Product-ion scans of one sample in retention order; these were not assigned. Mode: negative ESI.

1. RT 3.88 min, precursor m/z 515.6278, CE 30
134.0343:1 135.0449:18 136.0481:5 137.0244:3 155.0350:5 156.0386:2 161.0247:3 162.0274:2 173.0453:100 173.1124:2 173.1260:1 173.1376:2 174.0488:34 179.0348:75 179.1247:1 180.0382:35 191.0562:52 191.1414:2 192.0595:18 336.0797:1 353.0885:18 354.0916:27

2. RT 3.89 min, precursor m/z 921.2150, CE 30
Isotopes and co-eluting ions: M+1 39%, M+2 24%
353.0867:1 405.0863:100 405.1968:3 405.2341:1 515.1223:7 516.1260:3

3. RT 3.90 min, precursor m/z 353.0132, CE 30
135.0450:100 161.0238:5 173.0456:37 179.0342:35 191.0560:80

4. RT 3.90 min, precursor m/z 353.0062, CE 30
109.0306:6 134.0379:15 135.0446:100 155.0341:6 161.0242:9 173.0450:43 179.0349:40 191.0558:89

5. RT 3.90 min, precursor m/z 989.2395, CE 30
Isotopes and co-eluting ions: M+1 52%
173.0450:2 203.0349:1 353.0883:34 473.1158:3 515.1204:100 515.2462:3 515.2800:3 515.4426:2 516.1219:4 517.1348:2

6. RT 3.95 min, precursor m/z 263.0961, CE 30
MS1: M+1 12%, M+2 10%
133.0692:100

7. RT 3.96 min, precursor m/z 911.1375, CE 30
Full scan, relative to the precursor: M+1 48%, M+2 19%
300.0285:1 315.0511:30 395.0086:100 395.0982:2 395.1282:2 395.1423:2 395.1560:1 515.1219:4 516.1191:1

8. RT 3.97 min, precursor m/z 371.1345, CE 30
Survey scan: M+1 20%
171.1036:100 210.5531:28 350.0400:26

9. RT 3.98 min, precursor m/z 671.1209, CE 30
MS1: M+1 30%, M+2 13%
135.0454:13 161.0233:14 173.0451:28 178.8875:8 179.0353:81 191.0565:86 216.0110:21 247.0534:73 248.2844:10 273.0365:91 291.0447:45 317.0217:24 335.0341:45 335.0790:60 353.0882:100 509.0894:85 509.1700:43

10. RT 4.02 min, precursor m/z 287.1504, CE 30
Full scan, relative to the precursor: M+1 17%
227.1308:100

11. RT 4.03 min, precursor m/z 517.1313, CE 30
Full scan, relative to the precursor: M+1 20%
132.9857:2 133.0294:10 135.0445:9 136.0490:2 161.0243:100 161.0910:2 161.1030:2 161.1164:2 173.0450:16 174.0482:10 175.0502:7 179.0348:23 180.0382:9 181.0397:7 191.0559:11 192.0590:6 193.0604:5 353.0888:2 354.0910:2 355.0935:5 431.1345:3 473.1466:13

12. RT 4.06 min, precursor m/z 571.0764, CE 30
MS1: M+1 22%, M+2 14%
241.0029:4 314.0431:29 329.0671:100 329.1672:2 329.3481:2 571.0777:3

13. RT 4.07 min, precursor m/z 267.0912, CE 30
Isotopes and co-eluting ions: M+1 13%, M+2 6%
187.1332:100

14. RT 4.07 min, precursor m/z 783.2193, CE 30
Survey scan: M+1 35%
265.0747:2 266.9263:4 266.9448:2 266.9656:3 267.0929:100 267.1565:4 267.1793:3 267.1946:3 267.2139:2 267.2596:2 267.3059:4 267.3264:3 267.7089:3 267.8985:3 267.9862:2 268.0890:3 268.1752:2 268.2603:4 268.2806:3 268.7721:2 268.7864:2 515.1209:2

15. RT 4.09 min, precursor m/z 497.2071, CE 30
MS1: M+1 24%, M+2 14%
133.0291:2 161.0238:5 176.9853:2 177.0405:22 194.9992:2 213.0080:3 256.9971:26 450.9989:2 497.2071:100

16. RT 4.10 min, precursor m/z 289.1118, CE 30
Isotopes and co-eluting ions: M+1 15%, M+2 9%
116.0531:12 161.0259:15 193.0510:15 238.0284:6 289.1110:100

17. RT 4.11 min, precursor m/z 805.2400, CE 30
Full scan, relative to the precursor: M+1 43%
289.0737:2 289.1119:100 289.2066:3 289.2240:1 289.2366:1 289.2867:1 289.3366:1

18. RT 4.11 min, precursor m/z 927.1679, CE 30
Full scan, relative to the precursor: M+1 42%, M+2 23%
314.9879:1 315.0510:100 315.1484:3 315.1750:2 315.7488:2 329.0674:3 353.0892:3 395.0091:94 395.1292:6 395.3768:1 409.0260:3 410.0238:2 411.0243:3 515.1232:3

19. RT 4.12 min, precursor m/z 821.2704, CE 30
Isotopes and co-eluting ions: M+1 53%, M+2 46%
289.0708:2 289.1118:100 289.2040:3 289.2250:2 289.2406:1

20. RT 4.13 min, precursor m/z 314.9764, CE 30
121.0303:68 149.9957:11 163.0039:15 165.0190:100 226.0284:8 227.0332:12 243.0287:15 255.0305:7 271.0247:17 272.0305:9 300.0302:20

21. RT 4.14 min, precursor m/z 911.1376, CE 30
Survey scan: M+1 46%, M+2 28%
289.1117:1 314.9768:2 315.0515:76 315.1558:2 315.1689:2 395.0082:100 395.1143:2 395.1261:1 395.1400:2 395.1559:1 515.1218:1

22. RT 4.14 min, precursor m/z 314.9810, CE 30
109.0292:9 121.0281:30 149.0245:8 149.9937:16 151.0033:9 163.0027:6 165.0188:100 178.0270:6 184.0520:6 192.0052:5 207.0333:7 242.0246:4 243.0302:11 244.0347:12 256.0364:4 271.0262:8 300.0278:25

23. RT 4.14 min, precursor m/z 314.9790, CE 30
107.0129:6 109.0305:5 121.0293:78 151.0040:23 162.9178:3 163.0021:9 165.0189:100 243.0336:5 244.0342:10 255.0291:9 255.8401:3 271.0262:11 272.0311:12 300.0273:38

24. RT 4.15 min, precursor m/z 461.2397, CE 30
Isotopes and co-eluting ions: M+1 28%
137.0241:100

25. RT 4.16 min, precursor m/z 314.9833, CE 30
121.0308:34 149.9952:13 151.0025:17 163.0055:6 165.0187:100 227.0341:10 228.0435:8 255.0300:5 271.0252:13 272.0337:10 300.0282:23

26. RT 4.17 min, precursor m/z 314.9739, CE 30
121.0301:46 163.0054:4 165.0188:100 255.0302:12 259.0605:7 272.0320:11 300.0265:16

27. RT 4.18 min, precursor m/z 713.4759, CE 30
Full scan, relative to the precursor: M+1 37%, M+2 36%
677.4988:8 713.4762:100

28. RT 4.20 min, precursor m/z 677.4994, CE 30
173.0444:5 179.0328:6 225.1604:6 353.0865:7 395.0096:7 451.3295:11 515.1216:11 677.4984:100

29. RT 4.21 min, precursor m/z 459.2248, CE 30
113.0251:100

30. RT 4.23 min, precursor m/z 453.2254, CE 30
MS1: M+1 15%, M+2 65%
133.0309:12 135.0446:10 161.0245:100 411.1964:7

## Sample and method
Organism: Ipomoea batatas
Acquired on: Shimadzu LCMS-9030
Extract: 80% methanol
Material: leaves
Strain: Bellevue
Method: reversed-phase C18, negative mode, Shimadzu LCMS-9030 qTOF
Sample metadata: chromatography: Reversed phase; Shim pack Velox C18 (100 x 2.1 mm, 2.7 um); sample source: leaves Biological Replication
Title: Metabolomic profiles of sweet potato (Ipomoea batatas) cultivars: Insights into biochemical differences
